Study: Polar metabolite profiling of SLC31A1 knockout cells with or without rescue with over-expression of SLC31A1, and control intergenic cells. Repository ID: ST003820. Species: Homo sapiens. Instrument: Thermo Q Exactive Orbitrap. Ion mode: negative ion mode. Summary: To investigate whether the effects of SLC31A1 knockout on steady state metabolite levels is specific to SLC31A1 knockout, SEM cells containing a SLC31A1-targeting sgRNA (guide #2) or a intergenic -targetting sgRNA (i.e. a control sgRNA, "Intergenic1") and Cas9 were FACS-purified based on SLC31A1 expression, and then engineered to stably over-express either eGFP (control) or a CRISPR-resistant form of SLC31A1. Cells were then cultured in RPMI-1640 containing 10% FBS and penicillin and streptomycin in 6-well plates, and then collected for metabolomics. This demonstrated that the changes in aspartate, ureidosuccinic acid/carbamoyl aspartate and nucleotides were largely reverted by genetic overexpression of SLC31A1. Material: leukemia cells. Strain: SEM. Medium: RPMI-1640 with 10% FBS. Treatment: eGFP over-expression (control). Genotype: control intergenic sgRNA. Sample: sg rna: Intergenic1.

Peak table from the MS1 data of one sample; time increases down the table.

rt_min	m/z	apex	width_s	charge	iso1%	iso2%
1.29	218.105	6.6e5	10	-	-	-
1.29	197.083	6.4e5	13	-	-	-
1.29	149.083	6.3e5	18	-	-	-
1.31	214.074	1.5e6	11	-	-	-
1.31	90.010	1.3e6	8	-	-	-
1.31	179.058	1.0e6	11	-	-	-
1.31	217.073	9.6e5	10	-	-	-
1.31	203.058	7.6e5	10	-	-	-
1.31	117.021	6.3e5	10	-	-	-
1.31	362.994	5.8e5	4	-	-	-
1.33	225.090	1.3e6	11	-	-	-
1.33	255.100	9.2e5	8	-	-	-
1.33	239.105	7.2e5	8	-	-	-
1.33	223.074	6.7e5	11	-	-	-
1.33	269.116	6.6e5	8	-	-	-
1.33	257.116	6.0e5	8	-	-	-
1.33	281.116	5.7e5	8	-	-	-
1.33	285.111	5.6e5	11	-	-	-
1.42	272.884	7.7e5	11	-	-	-
1.50	494.891	1.1e6	3	1	22	-
1.50	227.069	7.6e5	3	-	-	-
1.50	276.100	6.3e5	3	-	-	-
1.50	254.116	5.9e5	3	-	-	-
1.55	90.010	1.7e6	6	-	-	-
1.55	160.063	1.7e6	13	-	-	-
1.55	138.067	1.2e6	16	-	-	-
1.55	139.051	9.3e5	16	-	-	-
1.55	140.047	7.4e5	14	-	-	-
1.55	154.062	6.6e5	14	-	-	-
1.55	137.047	6.1e5	5	-	-	-
1.58	865.504	2.6e6	11	1	56	-
1.58	883.536	2.3e6	16	-	-	-
1.58	104.026	1.0e6	13	-	-	-
1.58	207.089	6.4e5	14	-	-	-
1.58	180.078	6.2e5	14	-	-	-
1.61	834.531	2.1e6	16	-	-	-
1.61	747.520	2.0e6	16	-	-	-
1.61	108.057	1.3e6	14	-	-	-
1.61	909.551	6.0e5	8	-	-	-
1.61	489.279	5.8e5	8	-	-	-
1.63	159.068	4.6e6	16	-	-	-
1.63	189.078	3.9e6	14	-	-	-
1.63	216.089	2.9e6	13	-	-	-
1.63	144.057	2.8e6	14	-	-	-
1.63	214.074	2.7e6	14	-	-	-
1.63	173.083	2.7e6	13	-	-	-
1.63	202.074	2.7e6	14	-	-	-
1.63	184.063	2.7e6	14	-	-	-
1.63	210.079	2.7e6	13	-	-	-
1.63	201.078	2.6e6	14	-	-	-
1.63	146.072	2.6e6	13	-	-	-
1.63	161.047	2.4e6	16	-	-	-
1.63	228.089	2.3e6	10	-	-	-
1.63	174.067	2.2e6	14	-	-	-
1.63	225.090	2.2e6	10	-	-	-
1.63	212.094	2.0e6	14	-	-	-
1.63	199.063	2.0e6	10	-	-	-
1.63	146.036	1.8e6	16	-	-	-
1.63	205.073	1.7e6	14	-	-	-
1.63	156.057	1.7e6	14	-	-	-
1.63	241.085	1.7e6	8	-	-	-
1.63	226.074	1.7e6	4	-	-	-
1.63	255.100	1.7e6	7	-	-	-
1.63	232.084	1.6e6	3	-	-	-
1.63	230.105	1.6e6	8	-	-	-
1.63	179.058	1.5e6	13	-	-	-
1.63	215.094	1.5e6	11	-	-	-
1.63	204.089	1.5e6	13	-	-	-
1.63	239.105	1.5e6	10	-	-	-
1.63	190.074	1.5e6	11	-	-	-
1.63	176.047	1.5e6	14	-	-	-
1.63	253.085	1.4e6	6	-	-	-
1.63	155.036	1.4e6	14	-	-	-
1.63	244.084	1.4e6	7	-	-	-
1.63	161.083	1.4e6	13	-	-	-
1.63	243.100	1.4e6	7	-	-	-
1.63	166.062	1.4e6	11	-	-	-
1.63	227.069	1.4e6	3	-	-	-
1.63	223.074	1.4e6	7	-	-	-
1.63	269.116	1.4e6	8	-	-	-
1.63	211.074	1.4e6	14	-	-	-
1.63	282.111	1.4e6	3	-	-	-
1.63	169.052	1.4e6	16	-	-	-
1.63	213.078	1.4e6	13	-	-	-
1.63	246.100	1.3e6	4	-	-	-
1.63	158.072	1.3e6	14	-	-	-
1.63	257.116	1.3e6	7	-	-	-
1.63	174.078	1.3e6	14	-	-	-
1.63	191.094	1.3e6	14	-	-	-
1.63	219.089	1.3e6	14	-	-	-
1.63	200.058	1.3e6	16	-	-	-
1.63	254.116	1.2e6	5	-	-	-
1.63	229.085	1.2e6	3	-	-	-
1.63	190.062	1.2e6	13	-	-	-
1.63	258.100	1.2e6	7	-	-	-
1.63	294.112	1.2e6	6	-	-	-
1.63	203.058	1.2e6	14	-	-	-
1.63	176.083	1.2e6	13	-	-	-
1.63	193.073	1.1e6	14	-	-	-
1.63	281.116	1.1e6	7	-	-	-
1.63	251.105	1.1e6	11	-	-	-
1.63	185.047	1.1e6	14	-	-	-
1.63	252.101	1.1e6	5	-	-	-
1.63	151.063	1.1e6	14	-	-	-
1.63	218.105	1.1e6	13	-	-	-
1.63	188.058	1.1e6	14	-	-	-
1.63	218.068	1.1e6	13	-	-	-
1.63	201.090	1.1e6	11	-	-	-
1.63	231.089	1.1e6	7	-	-	-
1.63	158.036	1.0e6	16	-	-	-
1.63	195.068	1.0e6	10	-	-	-
1.63	142.041	1.0e6	14	-	-	-
1.63	271.095	1.0e6	4	-	-	-
1.63	790.546	1.0e6	17	-	-	-
1.63	230.068	1.0e6	10	-	-	-
1.63	285.111	1.0e6	6	-	-	-
1.63	197.083	1.0e6	14	-	-	-
1.63	188.094	1.0e6	13	-	-	-
1.63	264.100	9.8e5	10	-	-	-
1.63	222.079	9.7e5	10	-	-	-
1.63	238.074	9.6e5	7	-	-	-
1.63	266.116	9.6e5	7	-	-	-
1.63	283.095	9.6e5	6	-	-	-
1.63	273.111	9.5e5	7	-	-	-
1.63	186.067	9.4e5	14	-	-	-
1.63	192.078	9.4e5	10	-	-	-
1.63	143.036	9.4e5	21	-	-	-
1.63	151.051	9.3e5	14	-	-	-
1.63	147.056	9.2e5	14	-	-	-
1.63	256.084	9.2e5	11	-	-	-
1.63	242.069	9.2e5	3	-	-	-
1.63	188.083	9.2e5	11	-	-	-
1.63	231.100	9.0e5	11	-	-	-
1.63	164.083	9.0e5	11	-	-	-
1.63	204.078	9.0e5	13	-	-	-
1.63	215.105	8.9e5	14	-	-	-
1.63	279.100	8.8e5	7	-	-	-
1.63	278.116	8.6e5	7	-	-	-
1.63	212.058	8.6e5	14	-	-	-
1.63	234.100	8.6e5	6	-	-	-
1.63	227.094	8.6e5	6	-	-	-
1.63	260.116	8.6e5	4	-	-	-
1.63	283.132	8.6e5	6	-	-	-
1.63	149.036	8.5e5	18	-	-	-
1.63	263.105	8.5e5	7	-	-	-
1.63	184.052	8.5e5	14	-	-	-
1.63	239.069	8.3e5	3	-	-	-
1.63	254.105	8.3e5	10	-	-	-
1.63	265.085	8.3e5	11	-	-	-
1.63	229.073	8.2e5	6	-	-	-
1.63	301.106	8.1e5	5	-	-	-
1.63	270.111	8.0e5	5	-	-	-
1.63	268.096	8.0e5	7	-	-	-
1.63	297.111	7.9e5	7	-	-	-
1.63	170.047	7.8e5	13	-	-	-
1.63	296.127	7.8e5	11	-	-	-
1.63	217.084	7.7e5	8	-	-	-
1.63	165.078	7.7e5	14	-	-	-
1.63	485.261	7.7e5	4	-	-	-
1.63	270.100	7.7e5	6	-	-	-
1.63	298.106	7.6e5	3	-	-	-
1.63	272.116	7.6e5	4	-	-	-
1.63	335.138	7.6e5	6	-	-	-
1.63	257.080	7.5e5	4	-	-	-
1.63	252.090	7.4e5	8	-	-	-
1.63	199.074	7.3e5	14	-	-	-
1.63	233.105	7.3e5	3	-	-	-
1.63	181.052	7.2e5	14	-	-	-
1.63	250.085	7.2e5	9	-	-	-
1.63	324.122	7.2e5	8	-	-	-
1.63	146.047	7.2e5	13	-	-	-
1.63	276.101	7.1e5	7	-	-	-
1.63	253.121	7.1e5	7	-	-	-
1.63	226.110	7.1e5	8	-	-	-
1.63	306.111	7.1e5	9	-	-	-
1.63	280.132	7.0e5	9	-	-	-
1.63	241.121	7.0e5	5	-	-	-
1.63	244.121	7.0e5	8	-	-	-
1.63	303.112	7.0e5	6	-	-	-
1.63	162.079	7.0e5	16	-	-	-
1.63	322.143	7.0e5	6	-	-	-
1.63	284.127	6.9e5	6	-	-	-
1.63	321.122	6.9e5	6	-	-	-
1.63	119.062	6.8e5	16	-	-	-
1.63	326.138	6.8e5	6	-	-	-
1.63	235.074	6.8e5	10	-	-	-
1.63	170.072	6.7e5	11	-	-	-
1.63	317.127	6.7e5	5	-	-	-
1.63	501.255	6.7e5	8	-	-	-
1.63	271.132	6.6e5	6	-	-	-
1.63	287.090	6.6e5	5	-	-	-
1.63	293.116	6.6e5	6	-	-	-
1.63	243.089	6.6e5	3	-	-	-
1.63	115.030	6.5e5	13	-	-	-
1.63	233.068	6.5e5	6	-	-	-
1.63	287.127	6.5e5	4	-	-	-
1.63	220.084	6.5e5	14	-	-	-
1.63	240.101	6.4e5	8	-	-	-
1.63	235.084	6.3e5	5	-	-	-
1.63	236.094	6.3e5	7	-	-	-
